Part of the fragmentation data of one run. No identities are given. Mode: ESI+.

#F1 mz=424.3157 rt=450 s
107.0567 7
109.0204 7
119.0563 7
121.0747 7
134.0302 11
135.0898 7
136.0462 73
137.0515 9
148.0488 32
150.0643 60
151.0670 6
155.9836 6
162.0624 6
178.0963 25
181.0778 7
191.0509 5
206.1308 29
207.1384 6
220.1501 20
221.1552 5
248.1832 12
260.0501 5
276.2184 8
290.2331 15
325.1902 12
343.2006 6
346.2980 19
347.3084 10
358.3013 23
360.3142 175
361.3163 40
362.3233 10
409.2902 29
410.2927 11
422.3006 63
424.3156 999

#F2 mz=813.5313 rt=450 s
184.0530 22
467.2721 56
468.2769 19
527.2958 890
528.2997 258
529.3022 64
753.5092 29
810.4900 22
811.5085 35
813.5314 999

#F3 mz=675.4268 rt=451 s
109.0702 120
151.0878 183
159.0924 133
161.0719 154
179.0848 999
180.0882 154
183.0949 148
201.1070 111
203.1248 191
218.1484 205
239.1257 112
281.1772 127
293.1764 154
299.1897 127
311.1898 170
327.1824 153
339.1830 148
343.2147 107
357.1951 104
361.2098 110
383.2143 121
385.2295 235
386.2321 118
389.2046 177
407.2171 179
445.2684 114
597.3892 120
607.3754 164
625.3906 580
626.3927 215
643.3979 523
644.4035 157
657.4200 109
672.4257 99
673.4056 100
675.4310 157

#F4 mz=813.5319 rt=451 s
184.0517 40
467.2721 37
527.2948 862
528.3006 271
529.3026 50
753.5112 34
810.4897 25
811.5088 29
813.5312 999

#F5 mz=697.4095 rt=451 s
184.0516 21
339.1890 20
353.1992 652
354.2034 124
365.1656 18
367.1794 722
368.1830 167
369.1911 39
381.1919 26
424.3175 30
511.4621 23
637.3886 34
695.3951 105
697.4091 999

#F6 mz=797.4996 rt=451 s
184.0522 368
185.0541 26
353.2002 113
354.2022 31
465.2585 66
467.2729 999
468.2758 321
469.2796 52
795.4816 152
797.5006 599

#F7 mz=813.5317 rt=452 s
184.0531 62
467.2677 53
468.2786 19
527.2955 922
528.3000 316
529.3034 65
753.5051 48
754.5134 35
810.4885 48
811.5097 76
813.5314 999

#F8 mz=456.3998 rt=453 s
84.9940 714
85.0669 20
85.9972 47
95.0524 20
104.0768 27
107.0202 19
107.0537 26
110.0753 24
123.0918 26
137.1079 19
144.0789 124
145.0228 19
175.0871 20
250.9692 19
295.2894 22
296.2878 23
313.2945 21
378.3032 26
397.3228 253
398.3262 64
454.3255 22
456.3991 999

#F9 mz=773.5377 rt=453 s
107.0547 54
109.0706 44
119.0553 36
121.0736 53
123.0881 43
133.0738 71
135.0899 151
137.0319 35
147.0917 66
151.0505 42
159.0925 59
161.1087 58
173.1095 53
175.0529 228
175.1267 39
177.0690 61
184.0523 999
185.0545 98
189.0710 45
201.0716 58
201.1434 56
215.0874 41
215.1610 37
217.1753 47
227.1619 37
267.1948 53
283.1575 35
403.2562 63
421.2691 63
485.2838 51
486.2870 64
677.4904 48
731.4996 46
770.5051 70
771.5217 125
773.5335 53

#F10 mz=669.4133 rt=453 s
147.9884 31
189.0668 18
219.0806 25
311.1525 13
323.1820 15
337.1657 14
338.1735 38
339.1832 234
340.1880 60
341.1954 23
351.1809 27
353.1995 610
354.2062 379
355.1764 31
355.2152 60
356.1927 15
357.1911 14
367.1775 37
542.4882 22
625.4252 22
651.4058 17
667.4044 58
669.4139 999

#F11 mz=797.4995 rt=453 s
184.0520 608
185.0557 28
353.1996 158
354.1996 28
393.1982 45
465.2570 551
466.2605 176
467.2704 155
468.2737 56
795.4830 999
797.4943 277

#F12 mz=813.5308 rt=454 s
184.0521 41
467.2718 40
527.2960 622
528.2994 206
529.3011 34
753.5112 23
754.5107 13
810.4902 23
811.5164 29
813.5309 999

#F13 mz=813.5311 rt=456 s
184.0527 25
467.2721 46
468.2766 19
527.2961 648
528.2993 225
529.3042 37
753.5048 25
811.5101 20
813.5311 999

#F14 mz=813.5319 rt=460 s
467.2726 46
468.2800 13
527.2959 619
528.2995 208
529.3024 44
753.5117 18
811.5130 21
813.5313 999

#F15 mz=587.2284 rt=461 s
331.2036 12
440.1971 9
454.2072 11
455.2140 38
456.2224 12
457.2280 13
469.1915 16
481.1954 26
482.2036 51
483.2133 140
484.2209 73
485.2249 37
486.2314 13
487.2071 25
496.1880 24
497.1923 10
499.2130 21
500.2145 38
501.2204 16
502.2275 12
509.1953 9
511.2110 168
512.2111 52
513.2216 32
514.2308 15
515.2321 12
527.2050 129
528.2065 60
529.2231 28
541.2174 13
543.2396 110
544.2417 58
545.2554 20
585.3480 10
585.4257 10
587.2285 999

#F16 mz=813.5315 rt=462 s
467.2730 46
468.2768 13
527.2958 579
528.2994 189
529.3031 36
753.5101 14
813.5315 999

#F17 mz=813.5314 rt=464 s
467.2718 63
468.2756 17
509.2863 35
527.2954 840
528.2991 279
529.3028 64
811.5150 23
813.5309 999

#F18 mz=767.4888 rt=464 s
184.0520 999
185.0553 45
339.1830 153
340.1877 37
451.2772 121
452.2798 29
765.4686 25
767.4893 823

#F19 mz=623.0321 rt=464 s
269.9217 37
289.9305 44
331.9424 99
339.1828 72
351.9486 64
353.9471 44
373.9581 36
393.9625 128
395.9601 39
413.9715 103
415.9666 108
455.9821 94
457.9775 40
475.9904 154
477.9856 287
478.9836 33
540.0041 678
541.0053 58
558.0139 255
623.0319 999

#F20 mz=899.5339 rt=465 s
72.0441 18
86.0619 20
142.9204 21
147.0914 18
184.0524 115
339.1425 21
353.1931 19
450.2672 28
475.3247 19
509.2806 146
510.2905 35
527.2905 24
534.4834 25
569.3058 210
570.3135 90
571.3159 47
663.2834 19
685.4059 25
780.5110 25
809.5446 76
811.5535 21
813.5237 54
814.5544 30
815.5468 23
835.5110 19
839.5135 393
840.5140 153
841.5128 96
843.5118 21
845.5267 19
851.4271 20
884.6447 20
896.5784 25
897.5308 47
897.6525 21
899.5325 999

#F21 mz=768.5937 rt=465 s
86.0631 26
135.0902 21
184.0519 999
185.0551 67
339.1843 77
451.2789 54
765.4711 39
766.4743 26
768.5952 56

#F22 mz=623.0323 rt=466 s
289.9309 61
291.9246 39
331.9442 84
339.1836 57
351.9496 74
391.9662 43
393.9636 172
413.9731 119
415.9659 110
455.9817 140
457.9823 59
475.9891 176
477.9857 285
540.0043 785
541.0092 94
556.4208 68
558.0151 262
559.0129 41
623.0310 999

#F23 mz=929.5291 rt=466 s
86.0620 6
104.0741 8
140.0403 15
184.0531 27
203.1554 6
307.2150 8
344.1805 6
347.0888 7
365.0974 7
368.0454 11
405.1227 7
449.2708 6
451.2519 8
491.2590 10
527.2922 9
566.5494 40
567.5671 7
653.3143 105
654.3139 20
655.3268 7
656.2788 7
667.5955 13
671.5542 6
679.3340 35
680.3334 18
697.4048 9
731.5035 6
767.4709 15
790.5599 8
813.5272 27
814.5353 8
873.5441 8
926.7083 6
927.5280 15
927.6049 7
929.5283 999

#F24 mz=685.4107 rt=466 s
123.0126 25
133.0747 25
177.0673 27
184.0515 26
201.0702 27
229.1066 24
311.1501 24
325.2621 26
327.2256 35
339.1843 173
340.1855 34
353.1648 66
353.1995 510
354.2024 159
355.1776 558
356.1870 128
357.1862 51
367.1901 46
369.1928 118
387.2023 27
398.2019 35
399.2067 999
400.2125 207
401.2167 36
453.3115 25
542.3497 24
564.3478 24
611.4201 40
623.4136 41
624.3943 38
625.4129 49
627.4418 26
682.4133 56
683.3959 213
683.4280 209
683.5767 44

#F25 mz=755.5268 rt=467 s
95.0536 116
107.0548 109
119.0566 200
121.0722 263
133.0746 350
135.0899 221
147.0908 235
153.1038 131
159.0930 110
173.1132 108
175.0523 172
184.0523 413
185.1121 117
187.1280 132
203.1620 159
217.1767 176
294.3037 116
361.2640 999
362.2680 408
371.2261 137
389.2398 187
392.2853 370
403.2570 110
437.1872 111
467.2749 300
473.3025 178
474.3051 113
611.5391 141
677.4944 259
678.4899 147
695.5078 151
697.4028 167
737.5225 182
752.4881 109
753.5074 688
755.5178 181

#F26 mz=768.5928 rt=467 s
135.0900 28
184.0520 999
185.0547 57
339.1842 81
449.2612 69
450.2652 28
451.2767 84
473.3040 24
677.4977 21
765.4730 203
766.4758 149
768.5952 72

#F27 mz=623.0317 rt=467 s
125.9646 43
269.9244 41
289.9326 45
290.9139 40
331.9411 86
339.1833 60
351.9512 45
393.9645 192
395.9564 39
413.9714 87
415.9697 112
455.9817 183
457.9778 50
475.9913 152
477.9849 286
540.0048 862
541.0059 70
558.0155 258
623.0312 999

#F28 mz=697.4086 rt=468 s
107.0555 7
147.0932 8
163.0899 6
179.0841 6
184.0488 10
185.0590 10
225.1455 7
237.0923 7
253.1302 6
297.1414 6
334.1983 6
339.1462 7
339.2685 5
341.1982 15
351.1850 13
353.1971 118
354.2060 18
355.1838 12
367.1801 237
368.1825 58
369.1925 19
371.1848 6
381.1994 17
413.1856 7
559.1304 18
561.1307 6
639.4114 8
640.3955 5
641.4230 8
653.4146 5
655.4025 12
694.5602 12
695.3958 16
695.5003 5
695.5686 7
697.4095 999

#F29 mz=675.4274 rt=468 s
133.0744 248
135.0900 234
151.0876 312
161.0729 188
175.0894 195
179.0839 864
180.0871 173
184.0519 194
203.1230 168
225.1094 144
238.1614 148
256.1775 375
287.1504 164
325.1261 143
339.1778 194
341.2014 192
355.1738 198
356.1860 518
357.1951 309
361.2089 148
369.1924 340
371.1732 237
389.2063 249
407.2158 580
445.2666 291
597.3881 187
607.3827 146
625.3939 817
626.3956 445
627.3927 174
643.3981 999
644.4036 405
645.4033 152
672.3992 684
673.4037 479
675.4241 365

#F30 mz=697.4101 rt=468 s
184.0509 6
353.2000 120
354.2032 21
365.1559 8
367.1806 228
368.1833 60
369.1957 14
370.1952 5
383.2079 5
639.4140 5
695.3952 12
695.4711 7
697.4098 999

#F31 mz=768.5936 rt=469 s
184.0520 999
185.0562 64
339.1846 114
449.2594 34
451.2772 103
452.2801 34
765.4702 83
766.4783 41
768.5952 79

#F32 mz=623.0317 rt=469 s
125.9638 48
289.9303 45
331.9441 81
339.1851 68
351.9530 59
393.9621 140
413.9710 105
415.9653 118
455.9825 142
475.9921 152
477.9865 267
478.9834 47
540.0029 765
541.0104 83
558.0151 243
559.0220 37
621.3978 57
623.0322 999

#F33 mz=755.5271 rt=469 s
93.0372 93
107.0533 123
119.0558 128
121.0734 200
133.0745 133
135.0904 181
145.0727 89
147.0901 154
149.1052 83
159.0938 165
161.1076 121
175.1283 112
184.0512 324
185.1122 89
203.1593 172
294.3013 132
307.2872 122
361.2654 999
362.2683 329
389.2409 90
392.2840 252
393.2883 99
399.2047 92
467.2731 419
468.2753 179
473.3020 220
474.3033 90
611.5343 97
677.4888 127
678.4943 88
695.5029 84
697.4116 250
737.5175 110
752.5076 87
753.5093 847
755.5165 193

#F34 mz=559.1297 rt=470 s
171.0945 33
184.0501 43
197.0580 34
340.1855 38
343.2091 36
356.0545 35
357.2302 40
405.1415 31
507.2279 35
556.3532 225
557.2343 35
557.3576 69
559.1298 999

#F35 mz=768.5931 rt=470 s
184.0522 999
185.0559 64
339.1831 132
340.1861 30
451.2772 115
452.2804 36
765.4717 43
766.4777 27
768.5920 56

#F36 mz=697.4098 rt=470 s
121.0724 19
135.0882 16
147.0911 21
165.0618 13
184.0536 50
186.0610 22
197.0578 17
197.0738 19
203.0272 15
205.1038 13
273.1317 15
327.2130 14
333.1947 22
339.1885 44
341.2014 33
353.1980 185
354.2012 23
355.1825 37
367.1815 270
368.1840 79
369.1907 43
383.1606 21
399.2094 31
407.2216 13
411.2259 13
458.2769 13
536.3010 18
637.4015 13
639.4089 37
640.4095 17
642.4482 13
653.4226 16
694.3955 16
695.3961 33
695.4916 23
697.4116 999

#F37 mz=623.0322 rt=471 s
261.1322 52
289.9328 40
331.9426 81
333.9405 38
339.1828 130
351.9524 54
353.9438 42
393.9616 176
413.9714 112
415.9668 110
455.9820 134
457.9814 42
475.9904 162
477.9868 291
540.0042 783
541.0063 77
558.0142 232
621.3917 73
623.0323 999

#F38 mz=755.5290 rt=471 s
93.0357 145
105.0387 88
107.0544 109
109.0715 124
119.0572 92
121.0715 121
131.0587 103
135.0894 179
147.0903 142
149.1084 166
159.0914 119
161.1101 111
168.0545 78
175.0532 172
175.1260 82
183.0953 99
184.0508 316
189.1422 98
203.1598 89
294.3013 106
307.2858 140
361.2641 999
362.2679 307
392.2804 194
393.2883 149
399.2116 131
403.2555 145
465.2546 107
467.2730 577
468.2728 241
473.3006 134
611.5361 81
677.4863 102
695.5015 94
752.4891 154
753.5064 693

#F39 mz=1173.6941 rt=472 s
104.0749 5
147.0937 5
339.1813 5
355.1816 7
527.3083 13
528.3010 8
555.3418 11
556.3617 5
558.3016 5
575.3727 6
587.2296 10
669.4225 6
671.3769 8
685.4050 6
697.4296 5
698.4202 6
711.4129 6
721.4878 5
725.4081 8
727.4289 6
767.4996 7
768.4827 6
807.4994 5
811.5247 5
813.5228 15
815.4712 5
817.4824 8
840.4866 5
846.5222 6
857.4885 39
858.4906 16
1170.7002 7
1171.6871 13
1173.6941 999

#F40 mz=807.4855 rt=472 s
175.0537 23
184.0521 159
277.1621 20
339.1826 223
340.1880 58
431.2501 200
432.2519 61
449.2646 27
467.2689 30
509.2863 37
525.2843 68
527.2941 443
528.3000 54
603.4955 41
747.4616 999
748.4662 546
749.4703 127
750.4611 26
751.4854 20
805.4894 73
807.4872 350

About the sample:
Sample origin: Sarcophyton glaucum
Mass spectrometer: maXis
Sample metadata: material: soft coral tissue, dried; genotype: clade F; latitude and longitude as deposited: 7.54 N, 134.47 E; extract: dichloromethane-methanol (1:1); method: C18 reverse phase, ESI positive, maXis
Dataset: Sarcophyton coral samples from Palau
